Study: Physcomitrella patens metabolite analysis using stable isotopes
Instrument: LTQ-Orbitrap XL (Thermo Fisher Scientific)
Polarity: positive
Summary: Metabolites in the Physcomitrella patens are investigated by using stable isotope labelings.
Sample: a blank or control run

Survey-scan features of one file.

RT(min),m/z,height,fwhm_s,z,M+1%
3.24,197.911,1.0e4,17,-,-
3.24,174.129,9.3e3,77,-,-
3.24,236.009,8.7e3,49,-,-
3.24,517.270,7.7e3,47,-,-
3.24,578.778,7.2e3,16,-,-
3.24,306.059,6.8e3,56,-,-
3.24,581.114,6.4e3,23,-,-
3.24,188.976,6.1e3,25,-,-
3.24,155.003,5.8e3,51,-,-
3.24,232.022,5.4e3,10,-,-
3.24,179.027,4.8e3,25,-,-
3.28,252.046,4.2e4,96,-,-
3.28,189.045,2.5e4,55,-,-
3.28,207.159,2.0e4,76,-,-
3.28,205.143,1.3e4,39,-,-
3.28,278.046,1.0e4,41,-,-
3.28,483.247,9.6e3,63,-,-
3.28,189.973,8.4e3,143,-,-
3.28,562.336,8.3e3,17,-,-
3.28,193.143,8.0e3,74,-,-
3.28,187.126,7.5e3,126,-,-
3.28,299.913,7.5e3,80,-,-
3.28,192.061,6.9e3,126,-,-
3.28,107.506,6.6e3,37,-,-
3.28,188.601,6.3e3,68,-,-
3.28,487.262,5.6e3,21,-,-
3.31,534.229,1.9e4,68,-,-
3.31,158.958,1.2e4,60,-,-
3.31,182.980,1.1e4,65,-,-
3.31,181.988,1.1e4,25,-,-
3.31,198.957,7.7e3,51,-,-
3.31,243.019,6.8e3,43,-,-
3.31,151.018,4.8e3,31,-,-
3.35,173.027,1.4e4,27,-,-
3.35,132.001,1.3e4,40,-,-
3.35,234.090,1.3e4,57,-,-
3.35,533.221,1.1e4,29,-,-
3.35,509.247,8.7e3,37,-,-
3.35,323.958,7.9e3,52,-,-
3.35,577.231,7.6e3,33,-,-
3.35,308.109,5.3e3,61,-,-
3.35,130.002,5.2e3,23,-,-
3.38,173.029,1.5e4,81,-,-
3.38,197.907,1.2e4,29,-,-
3.38,557.172,8.8e3,41,-,-
3.38,130.006,7.6e3,19,-,-
3.38,199.984,6.7e3,28,-,-
3.38,656.226,6.1e3,35,-,-
3.38,324.069,6.1e3,61,-,-
3.38,251.935,5.2e3,14,-,-
3.41,199.975,4.3e4,12,-,-
3.41,184.003,9.6e3,10,-,-
3.41,307.985,7.5e3,39,-,-
3.41,275.889,6.8e3,27,-,-
3.41,312.965,6.7e3,36,-,-
3.41,111.039,6.2e3,29,-,-
3.41,234.141,5.9e3,14,-,-
3.41,254.949,5.8e3,41,-,-
3.45,415.302,2.0e4,47,-,-
3.45,510.286,7.4e3,55,-,-
3.48,110.522,2.5e4,14,-,-
3.48,260.089,9.8e3,61,-,-
3.48,187.960,9.7e3,26,-,-
3.48,568.192,7.3e3,90,-,-
3.48,481.252,7.2e3,72,-,-
3.48,139.988,5.7e3,21,-,-
3.48,532.234,5.6e3,35,-,-
3.52,201.993,5.1e4,132,-,-
3.52,194.042,3.9e4,35,-,-
3.52,239.984,2.1e4,94,-,-
3.52,253.080,1.9e4,39,-,-
3.52,224.957,1.4e4,57,-,-
3.52,443.251,9.0e3,68,-,-
3.52,225.996,6.9e3,55,-,-
3.52,406.924,6.7e3,37,-,-
3.52,296.966,6.6e3,14,-,-
3.55,173.026,1.3e4,16,-,-
3.55,630.191,1.3e4,22,-,-
3.55,145.030,1.0e4,50,-,-
3.55,297.082,1.0e4,103,-,-
3.55,213.985,8.6e3,85,-,-
3.55,252.101,8.0e3,116,-,-
3.55,157.996,8.0e3,39,-,-
3.55,528.279,7.5e3,19,-,-
3.55,116.971,6.5e3,35,-,-
3.55,171.031,6.4e3,24,-,-
3.55,611.169,6.4e3,12,-,-
3.59,280.936,1.4e4,82,-,-
3.59,257.995,1.4e4,66,-,-
3.59,578.745,8.8e3,14,-,-
3.59,126.972,5.6e3,20,-,-
3.59,412.872,5.5e3,26,-,-
3.59,453.318,5.3e3,20,-,-
3.59,230.984,5.3e3,18,-,-
3.62,292.941,2.2e4,57,-,-
3.62,578.667,1.2e4,12,-,-
3.62,339.909,1.1e4,59,-,-
3.62,357.919,9.5e3,118,-,-
3.62,578.768,9.2e3,14,-,-
3.62,578.652,8.4e3,34,-,-
3.62,143.036,8.2e3,20,-,-
3.62,522.278,7.4e3,43,-,-
3.62,162.053,7.3e3,34,-,-
3.62,368.238,6.5e3,42,-,-
3.62,680.358,6.3e3,20,-,-
3.62,274.901,6.2e3,16,-,-
3.62,297.242,5.6e3,51,-,-
3.62,284.952,5.6e3,53,-,-
3.66,196.038,4.7e4,124,-,-
3.66,145.032,1.3e4,30,-,-
3.66,197.903,1.1e4,36,-,-
3.66,578.682,9.7e3,10,-,-
3.66,202.951,6.9e3,78,-,-
3.69,354.319,1.8e4,43,-,-
3.69,271.087,1.3e4,40,-,-
3.69,250.942,1.3e4,28,-,-
3.69,156.976,7.8e3,46,-,-
3.69,152.477,7.8e3,40,-,-
3.69,132.008,6.6e3,22,-,-
3.69,100.510,6.5e3,14,-,-
3.69,106.004,4.7e3,16,-,-
3.72,194.447,7.5e3,16,-,-
3.72,188.975,7.1e3,11,-,-
3.75,173.034,1.0e4,45,-,-
3.75,102.536,9.3e3,40,-,-
3.75,173.037,7.4e3,57,-,-
3.75,158.967,6.1e3,46,-,-
3.78,325.921,1.2e4,68,-,-
3.78,578.599,1.1e4,13,-,-
3.78,158.955,9.0e3,68,-,-
3.78,267.236,6.9e3,65,-,-
3.78,209.993,5.1e3,20,-,-
3.81,182.989,1.3e4,40,-,-
3.81,375.863,1.2e4,38,-,-
3.81,132.007,8.8e3,19,-,-
3.81,143.042,8.1e3,12,-,-
3.81,130.005,7.7e3,29,-,-
3.81,281.998,5.9e3,32,-,-
3.81,130.011,5.3e3,13,-,-
3.81,197.239,4.8e3,20,-,-
3.85,237.988,4.3e4,89,-,-
3.85,164.030,8.9e3,43,-,-
3.85,578.546,8.6e3,29,-,-
3.85,222.170,5.0e3,12,-,-
3.88,328.915,3.2e4,95,-,-
3.88,112.018,2.3e4,23,-,-
3.88,578.672,7.2e3,18,-,-
3.88,311.914,7.0e3,112,-,-
3.88,214.107,5.9e3,10,-,-
3.88,306.113,5.1e3,15,-,-
3.88,704.210,4.9e3,25,-,-
3.91,394.861,2.3e4,96,-,-
3.91,349.864,1.8e4,60,-,-
3.91,299.921,1.3e4,93,-,-
3.91,186.981,9.4e3,22,-,-
3.91,307.985,7.1e3,45,-,-
3.91,611.168,5.4e3,26,-,-
3.91,578.716,5.4e3,26,-,-
3.91,254.949,5.2e3,31,-,-
3.91,203.983,5.0e3,44,-,-
3.91,326.920,4.6e3,27,-,-
3.95,181.986,2.9e4,163,-,-
3.95,199.996,2.0e4,122,-,-
3.95,199.975,6.8e3,12,-,-
3.95,173.037,5.4e3,41,-,-
3.98,295.963,1.5e4,93,-,-
3.98,196.017,6.0e3,18,-,-
3.98,259.034,4.9e3,51,-,-
4.01,578.560,1.2e4,31,-,-
4.01,197.899,1.1e4,10,-,-
4.01,519.194,7.4e3,101,-,-
4.01,274.901,5.3e3,31,-,-
4.01,188.600,5.1e3,103,-,-
4.01,161.003,4.9e3,14,-,-
4.04,186.981,1.0e4,39,-,-
4.04,578.534,8.0e3,35,-,-
4.04,100.510,7.1e3,24,-,-
4.04,208.906,6.4e3,33,-,-
4.04,313.929,6.2e3,23,-,-
4.04,578.613,6.1e3,28,-,-
4.04,656.226,5.4e3,43,-,-
4.04,318.907,4.7e3,33,-,-
4.04,590.061,4.7e3,26,-,-
4.08,217.989,2.6e4,20,-,-
4.08,110.522,2.3e4,28,-,-
4.08,110.009,1.7e4,18,-,-
4.08,255.939,1.3e4,37,-,-
4.08,264.966,1.2e4,104,-,-
4.08,235.962,1.2e4,55,-,-
4.08,296.966,9.3e3,18,-,-
4.08,578.460,7.2e3,12,-,-
4.08,154.486,6.6e3,56,-,-
4.08,244.947,6.3e3,16,-,-
4.08,171.102,5.7e3,18,-,-
4.08,281.248,5.1e3,45,-,-
4.11,169.046,3.6e4,18,-,-
4.11,184.985,3.1e4,179,-,-
4.11,312.943,1.1e4,55,-,-
4.11,153.033,1.1e4,28,-,-
4.11,285.894,8.8e3,96,-,-
4.11,182.990,8.7e3,20,-,-
4.11,578.646,7.9e3,16,-,-
4.11,128.019,6.3e3,12,-,-
4.11,578.589,6.0e3,20,-,-
4.11,162.956,5.2e3,46,-,-
4.14,271.916,5.7e4,51,-,-
4.14,185.023,5.0e4,41,-,-
4.14,143.997,2.6e4,24,-,-
4.14,271.026,2.5e4,60,-,-
4.14,145.033,2.0e4,8,-,-
4.14,143.037,1.7e4,18,-,-
4.14,181.988,1.1e4,74,-,-
4.14,538.150,1.1e4,18,-,-
4.14,197.893,1.0e4,29,-,-
4.14,390.890,8.5e3,73,-,-
4.14,231.995,8.4e3,83,-,-
4.14,140.962,8.0e3,45,-,-
4.14,417.847,7.7e3,75,-,-
4.14,111.039,7.2e3,61,-,-
4.14,272.942,7.2e3,10,-,-
4.14,149.988,6.8e3,27,-,-
4.14,251.977,6.2e3,47,-,-
4.14,388.844,6.1e3,10,-,-
4.14,316.924,5.6e3,35,-,-
4.14,315.036,5.6e3,33,-,-
4.14,408.787,5.6e3,10,-,-
4.14,351.902,5.3e3,22,-,-
4.14,242.022,4.8e3,27,-,-
4.18,223.012,1.9e4,156,-,-
4.18,182.982,1.2e4,20,-,-
4.21,102.540,7.4e3,37,-,-
4.21,152.036,6.7e3,83,-,-
4.21,282.222,6.0e3,70,-,-
4.21,111.522,5.6e3,31,-,-
4.24,263.955,9.5e3,94,-,-
4.24,241.023,9.1e3,51,-,-
4.24,131.997,9.0e3,26,-,-
4.24,255.944,5.7e3,25,-,-
4.24,363.912,5.2e3,16,-,-
4.27,355.924,9.3e3,115,-,-
4.27,578.658,6.0e3,12,-,-
4.27,243.019,5.5e3,28,-,-
4.27,578.803,5.3e3,16,-,-
4.31,204.097,1.5e4,83,-,-
4.31,183.052,1.4e4,95,-,-
4.31,187.046,1.4e4,97,-,-
4.31,201.999,9.5e3,107,-,-
4.31,484.278,8.6e3,49,-,-
4.31,173.998,6.6e3,18,-,-
4.31,578.821,6.2e3,10,-,-
4.31,143.034,6.2e3,25,-,-
4.31,104.004,6.2e3,14,-,-
4.31,412.872,5.9e3,45,-,-
4.31,578.778,5.3e3,8,-,-
4.34,112.018,1.4e4,18,-,-
4.34,149.030,1.1e4,113,-,-
4.34,198.957,8.1e3,43,-,-
4.34,136.035,5.6e3,18,-,-
4.34,133.557,5.4e3,18,-,-
4.34,188.066,4.9e3,14,-,-
4.37,165.042,4.2e4,146,-,-
4.37,223.940,1.7e4,58,-,-
4.37,296.038,7.4e3,25,-,-
4.37,161.003,7.0e3,18,-,-
4.37,283.919,6.2e3,33,-,-
4.37,174.128,5.9e3,22,-,-
4.37,353.835,4.9e3,14,-,-
4.40,110.522,1.8e4,12,-,-
4.40,251.939,1.3e4,108,-,-
4.40,578.384,8.4e3,21,-,-
4.40,324.069,6.5e3,22,-,-
4.40,522.278,5.7e3,27,-,-
4.40,198.475,5.5e3,16,-,-
4.44,265.954,7.5e3,81,-,-
4.44,130.159,4.9e3,62,-,-
4.47,197.001,1.2e4,92,-,-
4.47,248.946,9.0e3,27,-,-
4.47,182.980,6.5e3,41,-,-
4.47,107.506,4.9e3,12,-,-
4.50,230.000,3.6e4,112,-,-
4.50,289.037,1.6e4,53,-,-
4.50,199.000,1.2e4,74,-,-
4.50,249.943,9.4e3,27,-,-
4.50,205.972,9.2e3,83,-,-
4.50,383.919,8.7e3,129,-,-
4.50,584.204,6.9e3,96,-,-
4.50,283.994,6.8e3,37,-,-
4.50,400.921,5.3e3,37,-,-
4.50,144.051,5.3e3,13,-,-
4.50,363.979,4.8e3,17,-,-
4.53,104.537,1.3e4,27,-,-
4.53,267.949,1.1e4,39,-,-
4.53,578.603,8.7e3,17,-,-
4.53,182.990,8.1e3,31,-,-
4.53,228.004,8.0e3,51,-,-
4.53,578.521,7.9e3,48,-,-
4.53,110.009,7.5e3,19,-,-
4.53,148.035,6.0e3,70,-,-
4.53,297.926,5.5e3,48,-,-
4.57,146.019,2.3e4,126,-,-
4.57,113.009,8.1e3,29,-,-
4.57,293.967,5.7e3,21,-,-
4.57,209.983,5.5e3,23,-,-
4.57,203.034,5.4e3,16,-,-
4.60,146.527,2.5e4,55,-,-
4.60,578.610,9.8e3,25,-,-
4.60,578.621,8.8e3,27,-,-
4.60,538.149,8.4e3,14,-,-
4.60,192.008,7.7e3,33,-,-
4.60,578.513,7.5e3,23,-,-
4.60,578.588,7.5e3,59,-,-
4.60,235.005,6.9e3,60,-,-
4.60,578.671,6.7e3,12,-,-
4.60,233.009,6.7e3,75,-,-
4.60,250.105,6.1e3,72,-,-
4.60,388.844,6.1e3,19,-,-
4.60,182.977,5.4e3,54,-,-
4.60,312.113,5.3e3,15,-,-
4.60,351.902,4.6e3,15,-,-
4.60,185.990,4.6e3,17,-,-
4.63,179.990,3.0e4,116,-,-
4.63,202.102,1.3e4,11,-,-
4.63,197.885,1.2e4,9,-,-
4.63,173.998,8.0e3,49,-,-
4.63,125.560,6.3e3,19,-,-
4.63,197.230,5.8e3,25,-,-
4.63,114.048,5.0e3,17,-,-
4.63,179.027,4.7e3,13,-,-
4.63,192.976,4.7e3,21,-,-
4.66,413.266,8.3e3,8,-,-
4.66,147.034,8.1e3,15,-,-
4.66,229.093,6.6e3,77,-,-
4.66,581.114,6.4e3,66,-,-
4.69,209.946,5.3e4,10,-,-
4.69,271.188,1.4e4,10,-,-
4.69,168.919,1.3e4,10,-,-
4.69,143.034,1.0e4,61,-,-
4.69,162.012,7.4e3,10,-,-
4.69,144.037,7.2e3,72,-,-
4.69,170.962,5.5e3,14,-,-
4.73,105.043,1.9e4,47,-,-
4.73,106.534,1.8e4,65,-,-
4.73,145.039,1.3e4,62,-,-
4.73,383.265,1.1e4,151,-,-
4.73,215.024,6.6e3,57,-,-
4.73,472.468,5.4e3,100,-,-
4.73,139.988,4.7e3,12,-,-
4.76,354.319,3.1e4,14,-,-
4.76,128.516,2.7e4,19,-,-
4.76,415.301,1.7e4,17,-,-
4.76,102.536,9.9e3,15,-,-
4.76,159.526,8.0e3,17,-,-
4.76,656.227,5.4e3,8,-,-
4.79,158.000,8.2e3,14,-,-
4.79,262.970,7.0e3,73,-,-
4.79,274.993,6.6e3,85,-,-
4.79,324.069,6.0e3,57,-,-
4.79,141.956,5.4e3,15,-,-
4.82,211.989,3.6e4,98,-,-
4.82,337.913,1.2e4,89,-,-
4.82,186.981,8.9e3,38,-,-
4.82,365.908,7.9e3,115,-,-
4.82,348.070,5.3e3,14,-,-
4.82,253.934,4.9e3,30,-,-
4.86,198.001,1.9e4,102,-,-
4.86,235.993,1.3e4,44,-,-
4.86,215.993,1.3e4,23,-,-
4.86,232.094,1.0e4,104,-,-
4.86,347.868,1.0e4,103,-,-
4.86,366.866,9.8e3,43,-,-
4.86,300.920,9.7e3,39,-,-
4.86,145.041,9.0e3,14,-,-
4.86,162.070,8.0e3,17,-,-
4.86,198.475,5.6e3,10,-,-
4.86,281.248,4.9e3,13,-,-
4.86,145.046,4.9e3,39,-,-
4.86,393.220,4.7e3,30,-,-
4.89,309.918,1.0e4,58,-,-
4.89,390.890,7.3e3,34,-,-
4.89,103.016,5.6e3,47,-,-
4.89,262.947,5.5e3,83,-,-
4.92,104.107,3.2e4,8,-,-
4.92,231.971,2.7e4,110,-,-
4.92,110.522,2.4e4,32,-,-
4.92,155.992,1.5e4,33,-,-
4.92,253.016,1.1e4,88,-,-
4.92,578.441,9.6e3,15,-,-
4.92,236.951,7.7e3,28,-,-
4.92,163.043,7.5e3,60,-,-
4.92,538.150,7.4e3,13,-,-
4.92,145.028,7.3e3,37,-,-
4.92,145.043,7.3e3,17,-,-
4.92,200.483,6.8e3,15,-,-
4.92,142.959,6.3e3,38,-,-
4.92,388.342,6.3e3,50,-,-
4.95,122.019,2.5e4,101,-,-
4.95,155.974,1.2e4,58,-,-
4.95,188.976,9.8e3,44,-,-
4.95,149.988,7.0e3,19,-,-
4.95,146.980,6.5e3,23,-,-
